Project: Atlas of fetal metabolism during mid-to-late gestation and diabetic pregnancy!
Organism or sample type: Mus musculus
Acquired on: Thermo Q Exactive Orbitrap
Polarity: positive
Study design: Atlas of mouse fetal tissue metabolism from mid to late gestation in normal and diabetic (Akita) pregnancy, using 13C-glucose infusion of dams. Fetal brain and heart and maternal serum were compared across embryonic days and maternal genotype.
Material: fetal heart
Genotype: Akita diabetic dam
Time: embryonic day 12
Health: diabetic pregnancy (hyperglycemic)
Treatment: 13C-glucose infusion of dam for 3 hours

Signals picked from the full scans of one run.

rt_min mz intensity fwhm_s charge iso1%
8.97 120.9661 1.8e4 33 - -
8.97 410.1210 1.7e4 20 - -
8.97 241.9851 1.6e4 30 - -
8.97 171.0879 1.6e4 53 - -
8.97 372.0447 1.6e4 14 - -
8.97 248.0523 1.6e4 23 - -
8.97 253.0078 1.2e4 13 - -
8.97 213.0153 1.2e4 20 - -
8.97 401.1381 1.1e4 26 - -
8.97 213.1230 8.9e3 50 - -
9.03 212.0622 1.4e5 70 - -
9.03 205.0816 4.9e4 20 - -
9.03 209.0685 3.8e4 30 - -
9.03 262.1498 3.4e4 33 - -
9.03 88.1125 3.4e4 23 - -
9.03 178.0583 2.1e4 26 - -
9.03 227.0630 1.9e4 17 - -
9.03 527.1565 1.4e4 20 - -
9.03 234.0372 1.0e4 17 - -
9.09 193.0945 1.3e5 23 - -
9.09 389.1307 7.7e4 20 - -
9.09 304.1606 5.8e4 30 - -
9.09 588.0853 4.9e4 20 - -
9.09 402.0550 4.8e4 27 1 34
9.09 366.0799 3.0e4 26 - -
9.09 219.0263 2.4e4 17 - -
9.09 198.0967 2.2e4 23 - -
9.09 405.1980 1.2e4 68 - -
9.09 84.0812 8.3e3 36 - -
9.09 118.0509 7.1e3 30 - -
9.14 227.2223 6.1e4 40 - -
9.14 469.0485 5.1e4 17 - -
9.14 261.1203 4.7e4 37 - -
9.14 424.0368 2.5e4 27 - -
9.14 216.0660 1.9e4 34 - -
9.14 562.1528 1.9e4 13 - -
9.14 207.0053 1.8e4 20 - -
9.14 198.0756 1.7e4 17 - -
9.14 301.0695 1.7e4 17 - -
9.14 408.0747 1.6e4 20 - -
9.14 260.0523 1.6e4 58 - -
9.14 215.1020 1.5e4 124 - -
9.14 285.0923 1.4e4 13 - -
9.14 147.1682 1.2e4 23 - -
9.14 109.0286 1.2e4 17 - -
9.14 126.1025 1.1e4 20 - -
9.14 446.0186 1.0e4 17 - -
9.14 170.1284 1.0e4 136 - -
9.14 139.1115 1.0e4 33 - -
9.14 411.1134 9.7e3 24 - -
9.14 179.9958 9.3e3 13 - -
9.14 220.1817 9.1e3 27 - -
9.14 180.1016 8.1e3 27 - -
9.19 243.0259 1.2e5 24 1 27
9.19 256.2628 7.1e4 54 - -
9.19 246.0359 3.1e4 30 - -
9.19 178.9924 2.6e4 20 - -
9.19 284.2940 1.7e4 77 - -
9.19 174.1598 1.6e4 108 - -
9.19 298.9919 8.2e3 13 - -
9.25 191.0658 1.7e5 20 1 11
9.25 267.0563 8.7e4 20 - -
9.25 264.0464 7.5e4 20 - -
9.25 262.0397 6.6e4 23 - -
9.25 213.0475 4.7e4 20 - -
9.25 249.0458 3.6e4 27 - -
9.25 282.0998 3.3e4 34 - -
9.25 290.1450 2.6e4 20 - -
9.25 300.3080 2.3e4 44 - -
9.25 218.1239 2.1e4 24 - -
9.25 618.0712 1.9e4 50 - -
9.25 617.8215 1.9e4 44 2 66
9.25 317.0419 1.7e4 14 - -
9.25 380.1113 1.6e4 13 - -
9.25 296.2576 1.5e4 68 - -
9.25 315.0351 1.4e4 14 - -
9.25 171.0050 1.3e4 14 - -
9.25 385.3411 1.2e4 27 - -
9.25 313.3205 1.1e4 24 - -
9.30 273.0361 7.5e4 24 - -
9.30 313.0284 4.6e4 24 - -
9.30 308.0734 3.1e4 20 - -
9.30 274.0395 2.9e4 20 - -
9.30 276.0463 2.8e4 24 - -
9.30 219.0049 2.4e4 17 - -
9.30 277.0496 2.4e4 17 - -
9.30 275.0430 1.8e4 17 - -
9.30 314.0318 1.7e4 17 - -
9.30 237.0153 1.6e4 20 - -
9.30 116.1071 1.4e4 34 - -
9.30 309.0765 1.4e4 14 - -
9.30 347.1662 1.3e4 17 - -
9.30 311.0828 1.2e4 17 - -
9.30 287.0314 9.8e3 16 - -
9.36 212.0129 1.2e5 17 - -
9.36 240.1416 5.0e4 604 - -
9.36 408.1059 3.4e4 20 - -
9.36 291.0465 3.2e4 20 - -
9.36 310.1120 1.5e4 20 - -
9.36 104.0428 1.3e4 98 - -
9.36 118.1003 1.1e4 211 - -
9.36 222.0147 1.0e4 14 - -
9.36 279.1007 7.4e3 27 - -
9.42 416.1109 5.0e4 34 1 18
9.42 333.0585 3.6e4 23 - -
9.42 342.2011 3.5e4 48 - -
9.42 205.1180 3.1e4 17 - -
9.42 319.1601 2.0e4 14 - -
9.42 316.0313 1.6e4 17 - -
9.42 618.1984 1.6e4 41 - -
9.42 156.0557 1.5e4 48 - -
9.42 198.0272 1.5e4 14 - -
9.42 270.1803 1.3e4 119 - -
9.42 404.1109 1.2e4 14 - -
9.42 202.1069 1.1e4 128 - -
9.42 172.1095 8.5e3 40 - -
9.42 299.2573 8.0e3 58 - -
9.48 309.1646 1.5e5 20 - -
9.48 405.0081 1.3e5 20 1 20
9.48 212.1301 1.2e5 17 - -
9.48 590.1072 1.1e5 20 1 22
9.48 343.1909 1.0e5 20 - -
9.48 587.0971 1.0e5 20 1 49
9.48 422.0346 9.6e4 20 1 16
9.48 586.0936 8.9e4 20 - -
9.48 589.0430 8.5e4 17 1 40
9.48 315.1846 6.5e4 20 - -
9.48 310.1680 5.3e4 20 - -
9.48 252.9924 4.6e4 23 - -
9.48 295.1490 4.2e4 31 1 34
9.48 589.1037 4.0e4 20 - -
9.48 231.0104 3.4e4 27 - -
9.48 340.1808 3.4e4 20 - -
9.48 595.0631 3.3e4 17 - -
9.48 243.1368 3.2e4 151 - -
9.48 311.1711 3.0e4 23 - -
9.48 591.0498 2.9e4 14 - -
9.48 611.0248 2.5e4 14 - -
9.48 592.0526 2.3e4 17 - -
9.48 312.1747 2.3e4 20 - -
9.48 617.9473 2.0e4 58 - -
9.48 301.1689 1.8e4 23 - -
9.48 186.0157 1.7e4 17 - -
9.48 224.1277 1.4e4 124 - -
9.48 520.2520 1.1e4 14 - -
9.48 314.1790 1.0e4 78 - -
9.48 310.0958 9.9e3 37 - -
9.48 245.1491 9.0e3 75 - -
9.53 256.1647 1.1e5 641 - -
9.53 299.3047 1.1e5 34 - -
9.53 205.1543 6.8e4 24 - -
9.53 563.5496 5.7e4 20 1 38
9.53 297.2892 5.0e4 21 - -
9.53 214.9705 3.1e4 44 - -
9.53 284.2849 2.7e4 17 - -
9.53 684.2538 2.6e4 24 - -
9.53 427.0938 2.6e4 21 - -
9.53 366.0953 2.6e4 13 - -
9.53 241.9701 2.2e4 13 - -
9.53 168.0686 1.6e4 141 - -
9.53 303.0464 1.5e4 30 - -
9.53 298.2733 1.5e4 88 - -
9.53 263.2360 1.3e4 40 - -
9.53 282.2207 1.1e4 75 - -
9.53 198.0068 1.1e4 58 - -
9.53 246.9845 1.1e4 17 - -
9.53 284.1959 1.0e4 95 - -
9.53 200.1279 9.3e3 44 - -
9.53 142.1224 9.0e3 17 - -
9.53 415.2099 7.6e3 31 - -
9.59 538.0819 4.9e4 20 - -
9.59 386.0455 2.0e4 17 - -
9.59 226.0553 1.2e4 24 - -
9.59 321.0571 1.2e4 24 - -
9.59 257.2663 1.1e4 41 - -
9.59 290.2679 9.5e3 517 - -
9.59 193.0015 8.1e3 55 - -
9.64 178.0536 1.2e5 17 - -
9.64 364.0640 1.1e5 20 1 17
9.64 199.0322 8.8e4 17 - -
9.64 134.0446 8.5e4 20 - -
9.64 179.0570 6.7e4 17 - -
9.64 200.0354 5.2e4 17 - -
9.64 135.0479 3.2e4 17 - -
9.64 201.0391 2.5e4 17 - -
9.64 180.0603 2.4e4 17 - -
9.64 396.1060 2.1e4 13 - -
9.64 136.0513 2.0e4 23 - -
9.64 235.1169 1.7e4 127 - -
9.64 215.0061 1.6e4 14 - -
9.64 348.0693 9.4e3 51 - -
9.64 232.1173 9.2e3 182 - -
9.64 206.1020 8.9e3 299 - -
9.64 229.1988 8.9e3 443 - -
9.64 253.1793 8.2e3 31 - -
9.64 187.0960 7.9e3 525 - -
9.64 300.2008 7.5e3 24 - -
9.70 212.1776 5.2e4 24 - -
9.70 472.1235 3.4e4 17 - -
9.70 183.0397 2.5e4 17 - -
9.70 280.1131 2.3e4 14 - -
9.70 364.0992 2.2e4 17 - -
9.70 98.9846 2.2e4 14 - -
9.70 281.1165 1.4e4 13 - -
9.70 431.1407 1.1e4 14 - -
9.70 529.9681 9.7e3 17 - -
9.70 360.9951 9.0e3 14 - -
9.70 201.1592 8.8e3 75 - -
9.70 246.2423 7.9e3 41 - -
9.76 281.0728 1.5e5 21 1 25
9.76 243.0258 1.5e5 21 1 28
9.76 289.0381 1.0e5 21 - -
9.76 286.0281 1.0e5 21 1 21
9.76 267.0563 9.8e4 21 - -
9.76 264.0463 8.9e4 21 1 20
9.76 508.0017 7.8e4 38 1 15
9.76 494.1053 5.6e4 21 1 33
9.76 521.0652 5.6e4 14 - -
9.76 242.6412 5.5e4 21 2 32
9.76 305.0000 5.5e4 24 1 25
9.76 231.0355 5.5e4 21 - -
9.76 319.1125 5.3e4 17 - -
9.76 228.0254 4.9e4 21 1 23
9.76 375.1134 4.8e4 17 - -
9.76 246.0359 4.5e4 17 - -
9.76 249.0458 4.4e4 21 - -
9.76 543.0474 4.0e4 14 1 52
9.76 527.0854 3.9e4 14 - -
9.76 524.0752 3.4e4 14 1 55
9.76 127.0389 3.4e4 17 - -
9.76 262.1386 3.3e4 17 - -
9.76 277.1022 3.2e4 17 - -
9.76 549.0676 2.7e4 14 - -
9.76 207.0052 2.7e4 21 - -
9.76 523.0718 2.6e4 14 - -
9.76 546.0578 2.6e4 14 - -
9.76 570.9974 2.4e4 31 - -
9.76 545.0540 2.3e4 14 - -
9.76 298.9920 2.2e4 21 - -
9.76 341.0942 2.2e4 14 - -
9.76 395.1219 1.9e4 17 - -
9.76 308.0096 1.9e4 21 - -
9.76 497.1158 1.7e4 17 - -
9.76 500.1258 1.7e4 17 - -
9.76 324.0320 1.1e4 21 - -
9.76 185.1533 6.5e3 20 - -
9.81 290.1449 8.7e4 17 - -
9.81 212.0739 3.8e4 44 - -
9.81 221.1486 2.4e4 24 - -
9.81 210.0392 2.3e4 17 - -
9.81 402.9763 2.1e4 17 - -
9.81 311.0198 2.0e4 24 - -
9.81 211.0349 1.7e4 14 - -
9.81 386.2307 1.6e4 21 - -
9.81 744.0805 1.5e4 17 - -
9.81 529.9851 1.3e4 24 - -
9.81 145.0969 9.3e3 211 - -
9.81 326.9819 8.9e3 17 - -
9.81 129.0657 8.4e3 259 - -
9.81 180.1015 6.8e3 24 - -
9.87 304.1605 9.3e4 20 - -
9.87 276.1546 7.5e4 20 - -
9.87 131.1177 4.2e4 28 - -
9.87 351.0675 1.3e4 14 - -
9.87 228.1699 1.2e4 24 - -
9.99 327.0787 1.3e5 21 1 12
9.99 146.1649 1.2e5 31 1 8
9.99 142.9478 6.9e4 24 - -
9.99 290.0973 5.2e4 28 - -
9.99 243.0735 4.3e4 41 - -
9.99 209.0686 4.1e4 21 - -
9.99 538.1664 4.1e4 24 - -
9.99 128.9534 3.7e4 24 - -
9.99 164.9297 3.5e4 24 - -
9.99 222.1961 3.3e4 51 - -
9.99 256.0582 2.5e4 21 - -
9.99 343.0529 2.2e4 21 - -
9.99 218.9838 2.2e4 55 - -
9.99 217.9493 1.9e4 21 - -
9.99 354.0347 1.7e4 44 - -
9.99 312.0791 1.6e4 14 - -
9.99 203.9553 1.5e4 45 - -
9.99 332.0525 1.5e4 208 - -
9.99 408.1599 1.5e4 24 - -
9.99 168.9457 1.4e4 18 - -
9.99 162.9287 1.3e4 14 - -
9.99 265.0555 1.2e4 24 - -
9.99 202.9211 1.2e4 18 - -
9.99 275.0902 1.2e4 51 - -
9.99 223.9536 1.1e4 14 - -
9.99 274.0564 8.9e3 18 - -
9.99 157.0281 8.7e3 51 - -
9.99 290.0335 8.7e3 14 - -
10.04 193.0944 6.7e4 24 - -
10.04 340.0797 4.7e4 17 - -
10.04 192.0500 2.8e4 21 - -
10.04 445.1637 2.3e4 28 - -
10.04 216.0660 1.3e4 31 - -
10.04 376.3407 1.0e4 75 - -
10.04 163.0324 8.8e3 28 - -
10.04 113.0710 8.8e3 38 - -
10.11 88.0761 6.5e4 54 - -
10.11 147.1125 6.3e4 24 - -
10.11 74.0970 3.0e4 37 - -
10.11 277.0941 1.1e4 88 - -
10.11 177.0543 8.7e3 529 - -
10.11 136.0755 7.7e3 494 - -
10.11 220.1324 6.6e3 38 - -
10.16 291.0814 1.6e5 17 1 10
10.16 382.1993 9.4e4 27 1 17
10.16 313.0632 9.0e4 17 - -
10.16 212.1246 7.9e4 20 - -
10.16 212.1309 7.8e4 34 - -
10.16 143.1176 6.7e4 24 - -
10.16 212.0101 5.6e4 51 - -
10.16 308.0809 4.1e4 13 - -
10.16 212.1173 3.2e4 71 - -
10.16 524.1503 3.0e4 14 - -
10.16 238.0371 2.7e4 17 - -
10.16 329.0368 2.5e4 13 - -
10.16 308.1076 2.3e4 28 - -
10.16 679.1039 2.2e4 20 - -
10.16 176.0915 2.1e4 154 - -
10.16 246.1329 2.1e4 280 - -
10.16 274.1753 2.1e4 34 - -
10.16 251.0539 2.1e4 28 - -
10.16 394.1446 1.8e4 13 - -
10.16 846.2264 1.8e4 20 - -
10.16 749.0785 1.5e4 20 - -
10.16 667.1675 1.4e4 14 - -
10.16 171.0875 1.2e4 38 - -
10.16 264.1586 1.2e4 85 - -
10.16 236.1121 1.1e4 65 - -
10.16 89.1077 9.9e3 28 - -
10.16 183.1013 9.7e3 572 - -
10.16 211.8478 9.2e3 24 - -
10.16 216.1227 8.9e3 501 - -
10.16 187.1073 8.8e3 362 - -
10.16 353.2058 8.6e3 71 - -
10.16 157.0856 8.5e3 31 - -
10.16 395.1599 8.2e3 13 - -
10.16 161.0918 8.1e3 20 - -
10.16 159.1237 7.6e3 355 - -
10.16 318.1539 7.5e3 48 - -
10.16 220.1770 7.0e3 148 - -
10.16 127.0864 6.3e3 55 - -
10.16 111.0806 6.3e3 44 - -
10.22 212.0606 1.6e5 48 1 8
10.22 309.1646 1.1e5 20 1 20
10.22 657.1222 9.8e4 20 1 26
10.22 651.1068 7.3e4 20 1 29
10.22 824.2447 5.3e4 17 1 32
10.22 669.0772 3.5e4 13 1 53
10.22 228.1226 3.4e4 253 - -
10.22 930.7247 2.8e4 13 - -
10.22 673.0882 1.9e4 20 - -
10.22 754.1756 1.4e4 13 - -
10.22 315.1847 1.3e4 13 - -
10.22 104.0592 1.2e4 145 - -
10.22 439.2096 1.1e4 23 - -
10.22 384.2196 1.1e4 238 - -
10.22 189.1229 1.1e4 62 - -
10.22 226.1069 1.0e4 141 - -
10.22 196.1803 9.7e3 24 - -
10.22 153.2877 9.5e3 13 - -
10.22 103.0869 9.0e3 151 - -
10.22 126.0912 8.6e3 20 - -
10.22 191.0657 8.3e3 41 - -
10.22 271.2259 8.2e3 501 - -
10.22 415.2097 8.2e3 221 - -
10.22 225.1225 8.0e3 249 - -
10.22 175.1186 7.5e3 24 - -
10.22 172.1096 7.3e3 23 - -
10.22 200.1833 7.2e3 54 - -
10.22 288.2523 7.1e3 62 - -
10.27 273.1470 9.9e4 24 1 11
10.27 590.0876 6.7e4 20 1 21
10.27 277.1020 6.5e4 17 - -
10.27 104.1026 4.9e4 27 - -
10.27 212.1361 4.8e4 27 - -
10.27 444.0301 2.0e4 17 - -
10.27 300.1910 1.8e4 27 - -
10.27 217.0063 1.8e4 20 - -
10.27 252.0285 1.6e4 13 - -
10.27 519.1773 1.2e4 17 - -
10.27 232.9840 1.2e4 17 - -
10.27 325.1423 1.1e4 574 - -
10.27 242.1571 9.9e3 587 - -
10.27 182.1172 5.4e3 24 - -
10.33 134.9662 5.3e4 17 - -
10.33 301.1514 5.0e4 20 - -
10.33 612.1253 4.1e4 17 - -
10.33 212.0661 3.2e4 30 - -
10.33 195.0248 2.7e4 17 - -
10.33 755.0896 2.1e4 17 - -
10.33 173.1281 2.1e4 44 - -
10.33 156.9481 1.9e4 23 - -
10.33 204.1469 1.7e4 23 - -
10.33 211.0025 1.7e4 17 - -
10.33 556.1363 1.6e4 13 - -
